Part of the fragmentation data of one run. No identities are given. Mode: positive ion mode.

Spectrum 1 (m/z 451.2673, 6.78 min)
133.0860:3 145.1060:3 155.1019:2 183.1083:2 187.0937:2 223.1397:2 225.8031:5 231.0917:3 239.1518:2 257.1884:3 274.1848:4 285.2537:3 315.1697:3 317.2050:5 327.2421:2 355.1915:3 413.3462:3 414.2950:2 434.3395:2 435.3727:11 449.2590:7 451.2658:100

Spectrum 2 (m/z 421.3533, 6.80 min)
85.1021:9 89.0606:59 90.0625:5 97.1019:4 113.1340:9 127.1489:7 133.0867:72 151.1017:7 177.1120:19 183.2108:10 239.1495:100 240.1549:5 271.2607:11 421.3535:87

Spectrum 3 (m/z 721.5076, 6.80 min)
115.0788:1 126.0512:1 153.0900:1 177.1165:1 274.1042:1 326.2653:1 337.1114:1 355.2838:2 365.1622:1 367.1967:1 548.3127:1 605.2165:1 642.6618:1 684.3719:1 717.5741:2 717.7458:1 718.4086:2 718.5433:1 719.0410:1 719.4331:3 719.4776:4 721.5069:100

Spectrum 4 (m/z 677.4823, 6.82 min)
89.0631:1 206.9551:1 243.0951:1 255.1523:1 292.1966:1 337.1062:6 355.2787:4 365.1367:10 366.1393:2 377.2487:1 393.2031:1 470.3341:1 594.1222:1 613.3421:1 674.4406:2 674.5305:1 674.5811:1 675.0300:1 675.4291:1 675.4637:3 675.9272:1 677.4850:100

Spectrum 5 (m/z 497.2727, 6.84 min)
88.0436:1 98.1034:1 103.0417:1 155.0090:1 155.1020:1 166.0936:1 183.1429:1 221.1677:1 226.9484:1 255.9574:1 283.1680:1 322.1883:1 344.3069:1 367.1867:1 395.2019:2 398.2700:1 441.2087:2 479.3578:1 479.3952:2 494.2379:1 495.3448:1 497.2736:100

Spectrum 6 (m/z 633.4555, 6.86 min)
89.0649:1 226.9481:2 257.2285:1 306.9465:1 316.1632:1 337.1108:1 337.1718:1 347.7033:1 407.9930:1 410.1198:2 483.7971:1 508.2031:2 569.8376:1 577.2706:1 591.3486:1 610.3257:1 629.8688:1 630.2444:11 631.2400:5 631.3464:1 631.4290:3 633.4531:100

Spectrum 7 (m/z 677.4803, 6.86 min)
89.0600:2 99.0496:1 121.0662:1 144.0828:2 226.9529:1 287.2396:1 299.2339:1 337.1025:12 338.1092:2 352.2406:1 365.1345:25 366.1375:5 367.1387:1 413.3199:1 428.3117:1 510.3951:1 656.0334:2 665.8391:1 674.3799:1 675.4301:2 677.4824:100

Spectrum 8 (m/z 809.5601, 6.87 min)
121.1037:1 164.9293:1 184.0757:2 242.2622:1 258.1329:1 332.9122:1 337.0954:2 437.2397:1 459.2293:1 497.2693:2 695.4404:1 748.9244:1 777.5106:1 805.5073:1 805.6117:4 805.9902:2 806.4957:1 806.6257:3 807.4716:1 807.5405:2 807.6282:1 809.5577:100

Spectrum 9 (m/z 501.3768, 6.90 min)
97.0629:1 107.0514:1 133.0880:1 191.1194:1 199.1001:1 226.9608:1 228.9474:1 229.0556:1 234.1266:1 265.1479:1 273.1647:1 292.1639:1 311.0642:1 352.7462:1 367.1862:1 373.2685:1 389.2370:1 496.6773:1 498.2826:1 498.3349:1 499.3708:15 501.3760:100

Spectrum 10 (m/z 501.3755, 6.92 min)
83.0863:1 98.9818:1 120.9875:1 131.0486:1 177.0928:1 181.1046:1 183.1512:1 188.1046:1 195.0869:1 226.9508:1 308.2201:1 320.2370:1 326.3205:1 334.9567:1 354.1618:1 382.0717:1 412.8387:1 463.3641:1 498.3288:1 499.3042:1 499.3767:12 501.3764:100

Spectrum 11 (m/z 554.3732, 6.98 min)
89.0614:1 117.0943:4 139.0764:1 175.1348:2 176.9895:1 186.1199:2 215.1427:5 266.1064:1 273.1910:2 301.1703:1 314.2846:1 322.8882:1 370.2027:1 415.0322:2 442.3073:1 457.2509:1 473.2979:1 537.4373:1 543.8819:1 551.8605:1 552.3881:1 554.3732:100

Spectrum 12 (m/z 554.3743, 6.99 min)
117.0916:2 124.9468:1 133.0875:1 157.1040:2 175.1338:1 186.1261:5 199.1191:1 215.1524:1 231.1180:2 233.1788:1 254.2939:1 311.2202:1 327.2068:2 331.7128:1 473.0939:1 544.3633:1 551.2990:1 551.3657:1 551.8958:1 552.3910:1 552.6320:1 554.3737:100

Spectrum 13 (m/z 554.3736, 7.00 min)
81.0302:2 117.0903:2 155.0675:1 186.1219:2 215.1438:3 233.1881:1 282.2752:1 298.2840:1 300.2871:1 302.2141:1 363.1768:1 418.2898:1 435.1884:1 447.2779:1 449.2990:1 522.8015:1 532.6412:1 543.8934:1 548.8704:1 549.0934:1 552.3957:2 554.3747:100

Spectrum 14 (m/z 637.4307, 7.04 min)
133.0884:5 158.9651:6 199.0938:8 232.1405:5 283.2614:6 309.2773:6 325.2010:52 328.1641:5 333.2159:6 337.1034:39 338.1080:27 519.2602:6 538.7819:5 580.4615:6 630.9398:5 633.4577:25 634.4581:100 634.8633:8 635.2352:5 635.4083:27 635.4614:26 637.4277:73

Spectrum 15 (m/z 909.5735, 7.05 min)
109.0657:5 128.9640:5 226.9483:6 265.1635:5 402.2698:6 467.2775:5 615.4363:8 726.8504:5 815.2661:6 863.5704:14 864.5842:8 888.7328:5 895.9838:5 905.5026:17 905.5980:11 905.9930:22 906.0510:6 906.4954:16 907.0105:6 907.5017:6 907.5743:16 909.5789:100

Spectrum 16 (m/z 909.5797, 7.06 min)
163.0765:4 267.1305:4 359.2246:4 373.1790:4 388.2097:4 389.8783:4 439.0930:5 513.2491:4 519.2575:4 577.9926:4 772.5485:4 863.5769:15 864.5795:7 865.5645:4 894.5339:4 905.4988:13 906.0034:13 906.5134:4 907.0706:6 907.5499:27 907.6199:6 909.5750:100

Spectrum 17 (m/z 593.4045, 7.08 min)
569.3596:4 589.4288:18 590.4297:100 590.8877:5 591.3194:5 591.3676:5 591.4341:29 593.4059:74

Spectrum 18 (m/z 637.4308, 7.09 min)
89.0610:6 119.0457:2 190.0804:4 247.1212:3 283.2676:3 325.1976:21 326.1952:4 337.1072:29 338.1067:8 429.7552:3 476.2177:2 493.3886:3 509.2773:3 580.6718:3 612.3611:3 633.4553:8 634.3535:3 634.4594:27 634.9019:2 635.4147:9 635.4590:15 637.4288:100

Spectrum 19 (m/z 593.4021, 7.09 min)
159.1186:5 271.2674:4 305.2169:4 393.3550:8 411.3629:26 412.3584:5 429.3705:4 497.2728:5 562.3425:4 589.4247:11 590.3714:9 590.4344:97 590.8746:4 591.3176:17 591.4360:24 593.4031:100

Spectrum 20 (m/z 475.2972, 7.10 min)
125.1004:5 140.9767:5 142.9436:8 147.1167:5 175.0162:6 200.9458:6 251.0478:81 252.0515:24 287.0774:6 307.1093:52 308.1170:9 363.1739:99 364.1749:23 365.1823:7 366.3088:5 419.2353:100 420.2364:23 455.3380:5 472.3331:11 472.3791:6 473.3224:13 475.3003:62

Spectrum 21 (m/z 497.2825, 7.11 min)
85.1026:5 89.0566:15 101.0563:7 158.9659:14 161.1134:5 164.9289:6 177.1127:8 186.9227:5 279.2144:5 321.9904:8 331.2112:6 410.3133:5 429.2529:6 439.2061:7 441.2013:10 479.3870:6 480.4038:8 494.2731:5 494.5526:6 495.2584:39 495.3462:14 497.2783:100

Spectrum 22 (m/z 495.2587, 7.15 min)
99.1181:4 101.0620:4 123.0821:4 138.0984:6 177.1134:9 185.0813:4 205.0281:4 213.1737:4 247.1418:5 254.2705:5 255.0421:4 292.0802:4 307.0907:6 309.1140:4 337.0999:5 356.9105:6 439.1931:15 440.2202:4 454.2786:4 480.3923:5 493.3299:13 495.2591:100

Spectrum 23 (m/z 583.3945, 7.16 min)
117.0889:5 175.1105:2 215.1333:2 244.1619:3 267.1578:2 268.1699:2 279.1419:2 291.2238:2 336.8878:2 337.1005:2 366.1565:2 395.2039:2 503.3229:2 519.2630:3 553.3650:2 567.4512:3 580.9913:3 581.2977:4 581.3556:2 581.3964:3 581.4293:3 583.3936:100

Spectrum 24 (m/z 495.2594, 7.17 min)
89.0574:6 117.0921:13 133.0944:7 135.1045:7 147.1200:7 283.1737:10 327.1250:6 341.2499:6 362.9434:6 366.1216:10 383.1303:10 421.2506:9 439.1982:14 441.2132:45 442.2241:13 455.9942:6 461.3233:10 468.2356:9 476.0757:8 492.3336:10 493.3291:15 495.2591:100

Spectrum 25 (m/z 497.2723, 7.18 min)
132.0739:2 165.0887:3 226.9501:3 233.0285:2 264.9181:3 269.1513:2 295.1504:2 357.2597:2 365.1888:3 367.0541:2 367.1393:2 385.0211:2 385.1526:11 386.1629:4 393.1638:3 441.2137:22 442.2138:10 494.8148:2 495.2572:8 495.3261:7 495.3995:2 497.2745:100

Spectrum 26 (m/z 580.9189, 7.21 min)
117.0930:100 157.1315:39 171.1199:25 175.1277:28 186.1220:71 215.1476:49 233.1676:25 233.1897:28 244.1652:50 273.1839:34 300.1652:25 302.2036:25 331.2247:35 337.1080:32 388.9688:26 389.2537:32 512.3405:36 528.1846:30 554.3801:28 562.4230:28 568.9740:34 572.3947:40

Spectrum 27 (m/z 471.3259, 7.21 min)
77.0597:3 89.0636:4 139.0049:4 151.0507:3 190.0274:3 197.1320:4 201.0880:3 268.2982:3 313.3090:3 319.2287:3 337.1023:3 363.1685:13 368.3545:3 369.3451:4 419.2378:4 442.1794:3 468.4447:4 469.1494:4 469.3130:9 469.3517:4 469.4482:3 471.3301:100

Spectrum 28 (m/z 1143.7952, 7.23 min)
263.1322:4 459.3123:4 569.9712:3 596.8123:4 765.6266:4 769.4106:3 780.1191:3 836.4000:3 901.8854:4 902.5330:3 972.5287:4 992.4647:4 1006.9545:3 1007.0950:4 1065.0737:3 1096.4806:4 1112.2240:4 1120.7209:3 1122.7871:3 1130.4698:3 1134.1418:3 1143.7950:100

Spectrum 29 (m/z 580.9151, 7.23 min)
113.1252:35 117.0917:37 148.0854:31 163.0872:28 164.9242:48 175.8904:45 177.1155:67 180.0870:32 197.0966:28 215.1432:53 244.1580:51 273.1842:56 302.2132:100 302.7138:29 313.1398:29 322.2198:39 340.2340:33 360.1243:29 390.2599:35 442.8741:33 447.2928:53 557.3190:28

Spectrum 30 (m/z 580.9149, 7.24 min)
81.0304:92 99.0802:35 117.0909:81 186.1293:43 207.1456:35 215.1476:85 221.1099:39 233.1730:48 239.0873:40 244.1664:100 267.1106:42 331.2209:61 332.2181:36 337.1055:39 349.1819:38 375.1959:39 560.1845:42 563.3618:35 577.8698:58 579.3067:45 579.3450:39 579.4121:35

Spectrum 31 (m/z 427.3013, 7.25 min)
95.0870:4 145.1016:3 149.1350:3 159.0416:3 175.1175:4 183.1149:4 187.1503:3 191.1181:4 223.1470:3 225.1545:3 226.9432:3 248.9763:3 296.1819:4 358.9588:3 407.2978:3 407.3515:3 411.3804:6 425.2861:62 425.3822:3 427.3046:100

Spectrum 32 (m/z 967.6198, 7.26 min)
82.0355:4 87.0325:4 131.0883:4 164.9310:5 311.8502:4 415.2602:4 421.8851:4 446.8002:3 468.7625:4 545.3745:5 618.5235:5 863.5255:4 866.5740:4 882.5861:4 885.3679:3 923.6210:6 964.6435:4 965.4132:4 965.5475:7 965.5891:5 965.6738:6 967.6196:100

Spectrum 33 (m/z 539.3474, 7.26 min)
81.0322:9 109.0640:7 117.0957:9 125.1040:10 145.0869:12 149.0584:9 157.1019:10 164.9308:9 185.0741:9 200.1183:13 203.1277:11 308.0586:11 319.1739:9 324.2489:10 375.2038:10 398.9690:9 458.3029:8 498.7911:7 500.2695:9 537.3254:16 537.3931:8 539.3507:100

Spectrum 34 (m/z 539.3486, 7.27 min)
87.0473:8 109.0586:5 120.0823:4 126.1334:4 145.0873:4 158.1052:4 233.1211:4 241.2448:4 270.2792:4 332.2344:4 333.1466:4 387.3093:4 396.8853:5 403.2896:6 472.3603:4 476.2892:4 498.3037:7 525.3746:4 536.6168:6 537.2561:5 537.3860:14 539.3458:100

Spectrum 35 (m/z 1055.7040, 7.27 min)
212.1049:5 245.1040:6 253.8344:5 290.1407:5 316.1390:4 381.2093:6 395.3638:7 403.2865:10 442.8859:5 495.2678:5 595.2930:6 615.4302:7 725.8388:5 774.3559:6 787.8853:6 982.7589:7 989.4185:5 1040.8245:5 1043.8346:5 1048.3502:5 1052.7756:8 1055.7069:100

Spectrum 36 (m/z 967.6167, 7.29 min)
184.9737:4 265.1156:4 302.8306:4 363.2725:5 387.1894:5 399.2138:4 411.2834:4 535.3149:4 601.2880:6 651.3438:5 688.9103:4 707.4441:4 735.7922:5 863.5789:4 921.5710:4 921.6168:8 949.1008:4 963.5665:5 963.6074:4 963.6789:4 964.5682:6 967.6146:100

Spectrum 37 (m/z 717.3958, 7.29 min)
306.2804:18 307.2856:9 337.1039:100 338.1103:15 403.2831:9 404.2799:6 714.4235:7 714.4842:9 715.4141:6 715.4786:8

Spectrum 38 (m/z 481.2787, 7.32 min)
85.0643:2 89.0589:2 129.1373:3 135.0934:2 181.0895:3 199.0229:3 216.1155:3 222.1302:2 250.1014:3 250.1286:2 255.2356:2 268.3120:2 383.2927:3 425.2159:3 426.2229:2 443.3492:2 461.3774:4 478.2393:2 478.3235:2 478.3716:3 479.3381:3 481.2801:100

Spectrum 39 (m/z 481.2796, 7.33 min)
128.9484:2 148.0811:2 187.1430:2 189.1627:2 207.0992:1 230.1119:1 249.9064:2 270.1541:2 278.2141:1 281.1600:2 304.1507:1 337.1165:2 351.1375:3 399.3742:3 401.2855:2 424.2056:2 425.2099:3 428.2750:2 445.3645:2 478.9785:1 479.3299:2 481.2797:100

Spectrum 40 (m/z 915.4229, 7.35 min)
179.0691:5 259.0368:7 315.0965:11 527.2380:4 601.3111:100 602.3148:31 603.3146:4

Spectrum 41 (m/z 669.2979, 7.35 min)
87.0389:5 90.9783:6 97.0978:5 226.9528:8 233.0660:6 325.2012:12 365.1324:9 366.6712:5 545.2477:7 573.3612:6 599.0085:5 600.6481:5 601.1004:5 601.3147:100 602.3131:41 603.3184:11 604.4564:5 626.3326:6 666.4489:12 667.4587:8 667.5111:5 667.6623:5

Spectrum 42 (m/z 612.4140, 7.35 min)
117.0932:4 127.0797:3 145.1068:3 163.0752:3 175.1357:6 186.1260:5 193.0836:3 204.0149:3 215.1440:5 263.0029:3 333.2098:3 409.2572:4 411.3625:5 412.3682:4 483.2361:3 542.3740:5 608.8853:5 609.3354:14 609.4042:11 610.3365:7 610.4440:4 612.4106:100

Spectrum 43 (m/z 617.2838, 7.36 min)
137.0060:7 177.0300:10 261.1628:8 269.2173:7 269.9657:7 323.2372:7 323.8410:7 337.1023:9 347.2221:9 372.1841:8 431.1270:9 465.7435:6 467.8015:7 487.1700:7 505.1740:8 561.2407:13 613.9256:11 614.4669:11 614.9576:7 615.4166:16 615.6556:8 617.2915:100

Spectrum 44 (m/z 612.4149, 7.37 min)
81.0295:2 117.0925:4 165.0947:2 215.1145:2 215.1448:4 216.1473:2 273.1911:2 337.1112:5 406.9187:2 499.2921:2 575.3301:2 575.8358:3 601.4321:2 609.3187:4 609.4200:3 609.8481:3 609.9064:3 609.9430:5 610.3448:3 610.4465:2 610.8071:2 612.4168:100

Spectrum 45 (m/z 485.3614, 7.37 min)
157.1250:3 165.0920:4 187.0519:4 195.0964:3 211.1146:5 223.2083:6 224.8857:3 226.9487:3 281.2516:3 288.8755:3 300.0554:3 314.2573:4 365.1327:6 417.7482:3 437.1230:6 460.5014:3 482.2521:3 482.8671:3 483.2050:3 483.2432:4 483.3785:16 485.3555:100

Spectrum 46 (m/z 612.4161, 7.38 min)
81.0300:1 95.0807:1 117.0912:6 151.1064:1 175.1289:2 186.1277:3 215.1458:2 221.1949:1 241.1943:1 273.1927:1 408.0502:1 545.3662:1 555.3218:1 573.3484:1 608.8772:4 609.3211:2 609.3709:9 609.8744:1 609.9276:4 610.3611:1 610.4317:3 612.4156:100

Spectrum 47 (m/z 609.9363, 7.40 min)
99.0886:16 117.0921:32 157.0996:19 159.1361:17 186.1230:23 187.1257:14 192.1824:15 215.1473:17 233.1741:25 242.2120:13 244.1698:17 273.1802:19 331.7034:14 349.1803:24 418.8151:14 505.3336:20 545.3804:14 575.8458:21 606.6503:19 607.3803:25 607.4166:48 608.3707:100

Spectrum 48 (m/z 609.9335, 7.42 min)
99.0783:43 117.0912:38 170.0951:21 186.1254:58 215.1412:49 220.2638:25 232.1259:22 234.1856:20 313.2389:21 331.2066:40 357.2623:23 389.2499:38 411.3762:22 546.3833:21 563.3839:32 575.3344:30 576.3466:31 583.6047:26 601.4146:49 607.4186:64 608.2473:21 608.3792:100

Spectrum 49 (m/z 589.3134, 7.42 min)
117.0916:80 133.0857:10 137.1007:9 143.0370:17 166.1310:20 175.1345:48 233.1754:19 235.0635:10 310.2213:9 347.2633:11 357.2657:14 379.1311:9 379.2140:11 397.2227:45 401.2833:10 533.2678:9 586.3478:39 586.4489:10 586.8588:54 587.3522:25 587.4187:10 589.3067:100

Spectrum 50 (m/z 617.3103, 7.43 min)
141.1648:3 158.9615:4 177.1136:2 179.0683:3 200.1128:3 226.9560:2 259.0364:2 269.1323:4 315.0953:7 323.2280:3 333.1761:3 337.1109:4 351.1396:2 362.0346:2 389.1731:3 490.0661:2 561.2472:5 613.4164:19 613.9207:43 614.4236:17 615.4453:9 617.3051:100

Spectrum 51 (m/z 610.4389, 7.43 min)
117.0896:49 169.0206:14 186.1247:33 209.0570:23 215.1412:15 233.1702:23 244.1637:19 245.1653:16 265.1184:16 302.2200:20 331.2170:14 389.2509:18 401.2917:21 417.2375:15 447.3059:19 575.3613:19 595.3080:14 601.4257:23 607.4094:35 608.3732:100 608.8733:66 610.4332:40

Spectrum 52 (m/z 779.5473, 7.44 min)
87.0454:4 149.0588:4 193.0941:5 254.1465:6 337.1089:10 426.2406:4 551.3047:5 573.2310:5 713.2619:5 726.3704:5 773.5128:5 773.9836:6 775.4184:5 775.4640:18 775.5071:11 775.5884:15 776.4799:19 776.5921:5 777.4113:8 777.5337:6 777.9512:8 779.5511:100

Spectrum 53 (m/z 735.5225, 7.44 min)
153.0934:3 184.0740:3 217.0389:2 365.1285:3 422.8979:2 433.2231:3 556.4683:3 574.4633:5 575.4702:3 664.3895:2 727.2283:3 729.4555:4 731.5333:2 731.9827:3 732.4821:3 732.5619:3 733.2963:2 733.4294:3 733.4917:6 733.6023:2 733.9625:2 735.5210:100

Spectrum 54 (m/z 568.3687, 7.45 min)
99.1219:4 133.0870:4 150.1295:4 226.9496:9 229.1418:4 258.1602:7 259.1647:5 302.2184:9 357.2305:6 362.9274:8 393.1954:5 529.3474:6 545.3587:5 554.6821:5 557.8713:4 557.9311:6 563.8955:5 565.3612:8 565.3967:9 565.8900:11 566.3530:12 568.3699:100

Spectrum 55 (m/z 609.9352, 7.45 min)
117.0907:23 175.1307:24 186.1258:13 200.9493:17 209.0602:16 244.1659:38 265.1232:13 273.7020:14 287.1037:25 357.2641:13 417.2392:34 429.2827:12 553.2667:18 595.3182:16 597.8977:19 599.8871:13 601.4235:16 601.9232:19 603.0195:16 607.3868:17 608.3773:100 609.9387:29

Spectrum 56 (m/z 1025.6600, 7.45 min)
177.0881:4 208.9948:4 253.1283:6 337.1068:9 368.7125:5 402.7906:5 459.2374:5 691.4576:5 821.1630:5 865.5090:4 875.6094:7 934.6554:5 952.5604:5 960.7417:6 980.6614:5 993.6734:4 1021.5739:6 1021.6897:8 1021.7220:8 1023.1988:5 1023.2501:5 1025.6541:100

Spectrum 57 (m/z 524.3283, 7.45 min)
87.0443:15 95.0557:10 130.0938:7 142.0309:14 145.0879:8 197.1521:6 199.1064:8 249.1380:6 261.1537:7 265.9538:6 301.2212:8 320.2611:7 342.2632:9 360.2686:8 361.1213:14 425.2770:7 516.3486:7 517.8350:11 521.4087:11 521.8107:10 522.5956:7 524.3281:100

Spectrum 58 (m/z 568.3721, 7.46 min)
87.0449:6 203.1252:4 226.9475:4 229.1377:4 233.1772:3 362.9316:3 449.6859:3 457.8645:3 523.3171:3 531.3336:3 545.3771:3 545.6908:3 545.8706:6 561.9978:3 564.8450:4 565.3477:8 565.3812:8 565.8583:5 565.8959:4 566.3322:3 566.3885:6 568.3704:100

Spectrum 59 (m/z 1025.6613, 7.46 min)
204.1428:5 263.1467:5 395.3097:5 408.2232:5 421.5063:4 426.2067:5 442.2348:4 499.9101:4 532.2968:5 629.9241:4 839.4448:5 899.4426:4 934.6187:6 953.7162:4 979.6533:18 980.6528:4 981.6640:7 1021.5857:5 1021.7103:10 1022.7021:4 1023.6123:5 1025.6586:100

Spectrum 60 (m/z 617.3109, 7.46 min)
179.0615:9 180.0727:5 215.1269:8 259.0353:5 269.1341:16 315.0888:12 317.1774:6 331.0889:6 337.1057:7 353.1525:6 389.1642:8 459.8978:5 530.8158:5 543.2595:6 551.3170:6 561.2446:11 567.3953:8 613.4182:19 613.9171:45 614.4226:12 615.4203:16 617.3068:100

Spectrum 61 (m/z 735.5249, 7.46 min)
105.0371:5 125.0002:6 200.1046:6 211.0432:6 226.9136:6 261.2463:5 273.1902:7 362.9287:7 365.1553:6 391.2661:7 421.2390:6 433.2400:9 495.2664:6 507.3716:6 599.8817:6 631.4006:6 689.4515:6 731.4472:11 732.4450:7 732.9814:11 733.4490:12 735.5212:100

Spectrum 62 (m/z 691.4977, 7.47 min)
118.9732:3 173.1187:2 226.9549:3 255.8957:2 264.9302:2 337.1063:3 376.2594:2 399.2369:2 403.2037:2 420.8333:2 498.1252:2 528.5278:2 577.3746:2 655.9293:2 682.5142:3 687.4271:3 688.4483:3 688.4891:4 689.3708:2 689.4352:4 689.5234:3 691.4976:100

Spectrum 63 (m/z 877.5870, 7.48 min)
191.1483:3 309.2748:2 359.4192:2 433.0551:2 543.2402:2 551.3203:3 565.3420:3 623.3596:3 733.3674:2 734.6284:2 736.6943:4 859.7743:2 862.9848:2 873.5933:3 874.5541:2 874.6199:2 875.5226:2 875.5579:3 875.6235:3 875.8873:2 875.9948:3 877.5875:100

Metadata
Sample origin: Homo sapiens
Instrument: maXis
Preparation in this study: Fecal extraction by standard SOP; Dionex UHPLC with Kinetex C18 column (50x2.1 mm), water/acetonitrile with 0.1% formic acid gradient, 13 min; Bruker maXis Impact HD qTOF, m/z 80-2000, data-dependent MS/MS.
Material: feces
Title: Danone fermentation study
